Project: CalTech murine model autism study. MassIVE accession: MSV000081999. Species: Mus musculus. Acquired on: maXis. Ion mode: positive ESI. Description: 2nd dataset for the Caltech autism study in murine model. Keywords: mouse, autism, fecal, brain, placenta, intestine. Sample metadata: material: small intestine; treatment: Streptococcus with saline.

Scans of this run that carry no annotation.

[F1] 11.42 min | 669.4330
        Peak           MZ    Intensity
           1       87.042          153
           2      125.978           49
           3      200.130           69
           4      203.134           52
           5      265.254           46
           6      303.867           78
           7      399.268           56
           8      460.508           50
           9      513.703           52
          10      582.857           46
          11      666.952          246
          12      667.424           61
          13      667.469          150
          14      669.432         1000

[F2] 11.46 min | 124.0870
        Peak           MZ    Intensity
           1      115.966           86
           2      124.086         1000

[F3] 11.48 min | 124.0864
        Peak           MZ    Intensity
           1      115.964          153
           2      124.088         1000

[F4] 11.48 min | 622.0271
        Peak           MZ    Intensity
           1      157.127           49
           2      212.918           43
           3      221.114           38
           4      246.921           39
           5      289.948           52
           6      331.964           67
           7      351.961           59
           8      412.994           54
           9      540.001          126
          10      556.707           38
          11      602.016           38
          12      619.375          140
          13      620.378           51
          14      622.027         1000

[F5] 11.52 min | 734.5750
        Peak           MZ    Intensity
           1      117.095           53
           2      184.073          526
           3      264.268          170
           4      282.279          302
           5      283.280           68
           6      300.289           99
           7      554.516          391
           8      555.520          262
           9      572.526         1000
          10      573.526          383
          11      593.593           57
          12      731.607           66
          13      732.606           61
          14      734.575          242

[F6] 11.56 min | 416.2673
        Peak           MZ    Intensity
           1       97.030           81
           2      145.052          115
           3      192.011           75
           4      220.048           79
           5      337.174          102
           6      353.152           79
           7      395.757         1000
           8      396.255          331
           9      396.771          125
          10      397.258           73
          11      404.759          908
          12      405.260          315
          13      405.754          113
          14      406.261          310

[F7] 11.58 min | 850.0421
        Peak           MZ    Intensity
           1      184.073          186
           2      227.068           88
           3      245.935           90
           4      305.980           98
           5      452.952           81
           6      482.320           79
           7      549.112           74
           8      563.961          179
           9      655.975           74
          10      675.983           79
          11      807.998         1000
          12      809.005          123
          13      847.593          125
          14      850.047          241

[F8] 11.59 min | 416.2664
        Peak           MZ    Intensity
           1      195.179          121
           2      236.993          149
           3      299.178          131
           4      342.195          135
           5      395.756          958
           6      395.989          163
           7      396.251          128
           8      396.758          397
           9      403.217          131
          10      404.762         1000
          11      405.257          472
          12      406.254          160
          13      414.339          145
          14      416.266          174

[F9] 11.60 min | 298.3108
        Peak           MZ    Intensity
           1       83.084           56
           2      111.116           67
           3      117.091           51
           4      128.107           49
           5      149.037           60
           6      163.035           84
           7      210.880           51
           8      233.896           64
           9      246.882           46
          10      251.915           46
          11      280.297           46
          12      282.274           56
          13      286.097           58
          14      298.313         1000

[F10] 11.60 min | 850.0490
        Peak           MZ    Intensity
           1      184.074          233
           2      221.058           59
           3      288.163           63
           4      391.953           61
           5      470.945           61
           6      523.964           81
           7      583.975           66
           8      606.569           63
           9      675.982           98
          10      808.003         1000
          11      809.010          222
          12      847.556           66
          13      848.544           82
          14      850.051          465

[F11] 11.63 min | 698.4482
        Peak           MZ    Intensity
           1       87.043           94
           2      175.134           21
           3      184.073          141
           4      255.168           18
           5      258.164           38
           6      306.177           26
           7      399.235           22
           8      675.442           59
           9      675.946           41
          10      693.108           19
          11      695.975          189
          12      696.405           20
          13      696.480          146
          14      698.453         1000

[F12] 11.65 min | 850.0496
        Peak           MZ    Intensity
           1      184.074          608
           2      185.078           84
           3      263.009           73
           4      299.934           67
           5      544.958           67
           6      675.986          302
           7      706.601           67
           8      715.491           75
           9      807.492           73
          10      807.997         1000
          11      808.998          200
          12      846.592           86
          13      847.672          121
          14      850.055          256

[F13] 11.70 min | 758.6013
        Peak           MZ    Intensity
           1      184.074         1000
           2      185.076           64
           3      186.081           31
           4      308.285           36
           5      337.268           32
           6      615.570           36
           7      617.593          115
           8      618.603           58
           9      619.601           96
          10      620.607           64
          11      621.496           67
          12      621.605           42
          13      697.480           43
          14      756.532           66

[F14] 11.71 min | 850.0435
        Peak           MZ    Intensity
           1      184.044           66
           2      184.072          321
           3      259.176           58
           4      328.960           68
           5      350.129           58
           6      501.007           60
           7      563.960           62
           8      675.987          131
           9      757.759           64
          10      808.000         1000
          11      808.995          114
          12      846.585           64
          13      847.657           84
          14      850.034          257

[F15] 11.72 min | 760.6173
        Peak           MZ    Intensity
           1      125.000           51
           2      135.118           45
           3      184.074         1000
           4      185.080           37
           5      339.288           31
           6      577.515           43
           7      617.584          124
           8      618.594           63
           9      619.602          139
          10      620.606          115
          11      621.495           64
          12      757.535           33
          13      758.559          188
          14      760.620          163

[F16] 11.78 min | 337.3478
        Peak           MZ    Intensity
           1       80.949           74
           2       85.101          171
           3       92.047           76
           4       95.084          124
           5       97.103           62
           6      150.976           91
           7      179.978           59
           8      185.929           59
           9      200.851           50
          10      241.048           47
          11      273.091           59
          12      298.900           65
          13      321.317          121
          14      337.350         1000

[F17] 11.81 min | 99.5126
        Peak           MZ    Intensity
           1       74.938          198
           2       88.006          321
           3       97.010         1000
           4       98.008          221

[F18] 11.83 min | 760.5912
        Peak           MZ    Intensity
           1       99.122           18
           2      125.000           65
           3      184.074         1000
           4      185.079           28
           5      617.590           66
           6      618.580           23
           7      619.604          164
           8      620.612          102
           9      621.605           20
          10      727.491           23
          11      757.424           18
          12      757.565           62
          13      758.588          156
          14      760.589          333

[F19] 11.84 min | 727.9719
        Peak           MZ    Intensity
           1       87.043          133
           2      184.074          129
           3      241.103           36
           4      343.208           29
           5      589.557           86
           6      675.945           35
           7      704.468           77
           8      704.976           52
           9      724.862           27
          10      725.000          232
          11      725.159           74
          12      725.495          170
          13      726.005           64
          14      727.977         1000

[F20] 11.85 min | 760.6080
        Peak           MZ    Intensity
           1       86.098           26
           2      124.999           43
           3      146.984           22
           4      184.073         1000
           5      185.077           96
           6      577.546           24
           7      617.586           81
           8      618.594           35
           9      619.603          125
          10      620.603           49
          11      621.496           27
          12      756.558           55
          13      757.546           85
          14      758.572           98

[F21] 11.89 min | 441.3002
        Peak           MZ    Intensity
           1      100.957           80
           2      166.993          111
           3      170.038          115
           4      170.152          115
           5      171.005           84
           6      179.072           95
           7      184.071          137
           8      190.997           76
           9      201.994           84
          10      230.109           84
          11      284.816          137
          12      322.070           84
          13      340.189           95
          14      441.294         1000

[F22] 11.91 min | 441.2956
        Peak           MZ    Intensity
           1       97.103          127
           2      139.147           83
           3      142.959           87
           4      144.995           87
           5      184.069          147
           6      189.018          113
           7      268.255          127
           8      271.988          100
           9      285.954          140
          10      315.156          103
          11      317.153          113
          12      407.266          123
          13      422.967          103
          14      441.298         1000

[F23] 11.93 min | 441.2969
        Peak           MZ    Intensity
           1      126.001           90
           2      171.001          107
           3      180.922           80
           4      181.024           90
           5      184.052          107
           6      184.076           80
           7      217.022           80
           8      231.146          133
           9      303.816          103
          10      315.165          160
          11      357.200          157
          12      370.201           90
          13      439.267          157
          14      441.297         1000

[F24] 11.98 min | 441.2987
        Peak           MZ    Intensity
           1      135.118           54
           2      147.074           54
           3      156.011           54
           4      162.903           50
           5      166.983           54
           6      184.075           50
           7      200.915           48
           8      241.068           60
           9      353.955           78
          10      402.961           78
          11      404.185           50
          12      422.275           86
          13      439.360           60
          14      441.294         1000

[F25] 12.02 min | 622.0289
        Peak           MZ    Intensity
           1      232.928           29
           2      247.832           34
           3      287.949           28
           4      291.935           35
           5      329.963           35
           6      331.958           54
           7      392.050           28
           8      479.335           27
           9      540.008           31
          10      541.032           25
          11      559.012           27
          12      619.359          137
          13      620.367           68
          14      622.031         1000

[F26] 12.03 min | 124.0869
        Peak           MZ    Intensity
           1      115.964           19
           2      124.087         1000

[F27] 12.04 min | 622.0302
        Peak           MZ    Intensity
           1      167.935           47
           2      203.992           42
           3      287.954           48
           4      311.950           40
           5      475.999           39
           6      540.011           64
           7      541.020           41
           8      558.022           77
           9      573.355           46
          10      618.422           56
          11      619.324           42
          12      619.375          132
          13      620.360           41
          14      622.031         1000

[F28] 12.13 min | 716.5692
        Peak           MZ    Intensity
           1       87.044          190
           2      184.073          980
           3      203.129           90
           4      252.270          178
           5      264.268         1000
           6      265.272          333
           7      282.286           91
           8      518.500          175
           9      519.488           96
          10      536.498          361
          11      537.498           93
          12      577.533           88
          13      698.549          673
          14      699.558          271

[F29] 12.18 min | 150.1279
        Peak           MZ    Intensity
           1      106.086          132
           2      132.101          105
           3      150.125         1000

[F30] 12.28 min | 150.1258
        Peak           MZ    Intensity
           1       82.943           82
           2      110.068           57
           3      132.096           96
           4      136.103           85
           5      150.128         1000

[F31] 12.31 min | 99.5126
        Peak           MZ    Intensity
           1       82.066          202
           2       88.004          175
           3       89.002          361
           4       92.947          131
           5       97.009         1000
           6       98.008          169

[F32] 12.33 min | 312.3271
        Peak           MZ    Intensity
           1       81.070           96
           2      123.044           89
           3      123.115          148
           4      150.083           81
           5      184.878          133
           6      219.220           81
           7      263.164           74
           8      268.146          100
           9      270.275           66
          10      273.819           74
          11      294.283          100
          12      297.351           78
          13      310.317          225
          14      312.330         1000

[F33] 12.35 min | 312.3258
        Peak           MZ    Intensity
           1       81.069          112
           2       83.086           49
           3       91.053           66
           4      237.227           72
           5      257.010           57
           6      270.274           72
           7      271.282           60
           8      272.046           83
           9      307.852          115
          10      310.309           63
          11      312.329         1000

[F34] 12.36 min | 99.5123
        Peak           MZ    Intensity
           1       89.495          153
           2       97.009          529
           3       97.507          159
           4       99.514         1000

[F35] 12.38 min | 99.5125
        Peak           MZ    Intensity
           1       74.937           80
           2       78.998          111
           3       97.009         1000
           4       98.012          146

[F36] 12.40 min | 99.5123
        Peak           MZ    Intensity
           1       88.006          385
           2       97.010         1000
           3       97.999           64

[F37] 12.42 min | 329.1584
        Peak           MZ    Intensity
           1      158.018          128
           2      162.905          140
           3      212.882          140
           4      232.869          136
           5      245.887          136
           6      246.980          119
           7      263.887          311
           8      283.154          166
           9      283.912          145
          10      286.903          123
          11      304.917          234
          12      307.903          123
          13      327.258          119
          14      329.157         1000

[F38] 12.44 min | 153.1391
        Peak           MZ    Intensity
           1      112.019           48
           2      115.964           64
           3      116.967           72
           4      137.097           92
           5      141.981          112
           6      153.137         1000

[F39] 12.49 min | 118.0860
        Peak           MZ    Intensity
           1       76.934           44
           2      118.087         1000

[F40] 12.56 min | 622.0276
        Peak           MZ    Intensity
           1      175.132           53
           2      190.903           46
           3      194.059           47
           4      206.137           43
           5      309.952           51
           6      321.926           40
           7      475.986           63
           8      518.621           64
           9      558.020           43
          10      579.294           41
          11      619.369          433
          12      620.371          124
          13      620.522           41
          14      622.032         1000

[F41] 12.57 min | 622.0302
        Peak           MZ    Intensity
           1      117.958           48
           2      248.911           42
           3      254.928           33
           4      290.923           35
           5      330.014           65
           6      351.959           57
           7      540.005           96
           8      558.013           84
           9      618.420           31
          10      619.273           40
          11      619.366          351
          12      620.373          123
          13      620.491           32
          14      622.028         1000

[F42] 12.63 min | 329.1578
        Peak           MZ    Intensity
           1      126.022          147
           2      212.879          261
           3      222.857          156
           4      253.886          147
           5      262.898          633
           6      263.891          500
           7      281.900          183
           8      284.815          183
           9      285.882          234
          10      287.079          156
          11      290.918          174
          12      304.920          133
          13      310.304          183
          14      329.158         1000

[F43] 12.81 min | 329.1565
        Peak           MZ    Intensity
           1      235.901          121
           2      245.882          146
           3      254.911          113
           4      262.898          146
           5      263.889          348
           6      264.898          113
           7      281.902          223
           8      283.901          125
           9      289.158          105
          10      305.192          154
          11      327.157          186
          12      327.206          150
          13      327.272          105
          14      329.157         1000

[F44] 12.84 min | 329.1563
        Peak           MZ    Intensity
           1       90.979          121
           2      105.068           94
           3      118.967          172
           4      158.952          117
           5      162.905          141
           6      258.886          129
           7      263.891          316
           8      264.888          109
           9      280.897          129
          10      281.905          195
          11      281.931          137
          12      284.901          117
          13      327.257          180
          14      329.159         1000

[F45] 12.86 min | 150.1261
        Peak           MZ    Intensity
           1       80.949           65
           2      108.957           74
           3      119.078           53
           4      133.077           86
           5      135.107           47
           6      150.129         1000

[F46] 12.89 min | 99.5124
        Peak           MZ    Intensity
           1       87.991          234
           2       97.009         1000
           3       98.009          273

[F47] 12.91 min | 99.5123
        Peak           MZ    Intensity
           1       74.939          197
           2       89.000          188
           3       97.010         1000
           4       98.008          647

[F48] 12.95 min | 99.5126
        Peak           MZ    Intensity
           1       87.995          148
           2       97.010          606
           3       99.510         1000

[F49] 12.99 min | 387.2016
        Peak           MZ    Intensity
           1       80.949          119
           2      114.136           63
           3      135.993           80
           4      139.060           68
           5      184.076           88
           6      220.842           73
           7      337.230           73
           8      341.199          114
           9      347.029           61
          10      348.256           63
          11      361.825          100
          12      385.260          584
          13      385.291          277
          14      387.199         1000

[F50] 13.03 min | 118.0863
        Peak           MZ    Intensity
           1      116.974          168
           2      117.069           30
           3      117.960           41
           4      117.980           73
           5      118.066           85
           6      118.086         1000

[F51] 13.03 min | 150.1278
        Peak           MZ    Intensity
           1       88.079          154
           2      110.917          145
           3      131.093          118
           4      135.106           96
           5      150.131         1000

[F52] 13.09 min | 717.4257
        Peak           MZ    Intensity
           1       87.044          103
           2      175.131           40
           3      184.068           31
           4      193.157           79
           5      309.131           35
           6      315.208           40
           7      441.220           55
           8      497.279          763
           9      498.284          165
          10      578.498           66
          11      588.400           30
          12      678.045           30
          13      714.529           30
          14      717.425         1000

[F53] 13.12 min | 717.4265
        Peak           MZ    Intensity
           1      151.107          100
           2      163.111           59
           3      184.072           69
           4      193.160           57
           5      233.174           46
           6      243.134           50
           7      288.874           42
           8      441.211           98
           9      497.277          845
          10      498.285          317
          11      499.299           48
          12      516.299           44
          13      578.514           50
          14      717.428         1000

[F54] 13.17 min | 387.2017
        Peak           MZ    Intensity
           1      131.008           47
           2      182.898           73
           3      184.882           64
           4      195.097           49
           5      230.893           53
           6      299.050           45
           7      341.186          118
           8      344.164           64
           9      362.842           43
          10      381.819           49
          11      385.183           53
          12      385.245          180
          13      385.290          130
          14      387.199         1000

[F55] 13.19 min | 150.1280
        Peak           MZ    Intensity
           1      133.931           73
           2      148.090           45
           3      150.125         1000

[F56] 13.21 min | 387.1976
        Peak           MZ    Intensity
           1       90.978          125
           2      116.970          108
           3      155.976          104
           4      216.923           90
           5      218.847           97
           6      260.859           97
           7      263.067          101
           8      279.907           80
           9      339.347           97
          10      341.189          347
          11      368.876           83
          12      385.232          295
          13      385.259          768
          14      387.198         1000

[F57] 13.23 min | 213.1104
        Peak           MZ    Intensity
           1       97.100           94
           2      130.086          339
           3      133.919           87
           4      213.113         1000

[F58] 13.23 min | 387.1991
        Peak           MZ    Intensity
           1       97.100           52
           2      115.964           66
           3      164.039           68
           4      184.024           83
           5      186.889           50
           6      282.827           62
           7      326.705           54
           8      327.988           62
           9      341.195           68
          10      341.654           68
          11      385.210          113
          12      385.255          417
          13      385.301           89
          14      387.200         1000

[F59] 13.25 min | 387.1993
        Peak           MZ    Intensity
           1      169.951           53
           2      190.968           47
           3      217.081           43
           4      222.978           64
           5      225.043           53
           6      229.158           41
           7      241.239           43
           8      259.876           54
           9      279.221           49
          10      299.148           64
          11      341.194          173
          12      342.185           43
          13      385.257          317
          14      387.198         1000

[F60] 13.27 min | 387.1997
        Peak           MZ    Intensity
           1       80.946          129
           2      144.988           48
           3      158.965           57
           4      225.203           50
           5      233.058           79
           6      267.094           60
           7      300.154           50
           8      339.317           79
           9      341.199           52
          10      346.976           50
          11      383.790           52
          12      385.258          424
          13      385.294           95
          14      387.200         1000
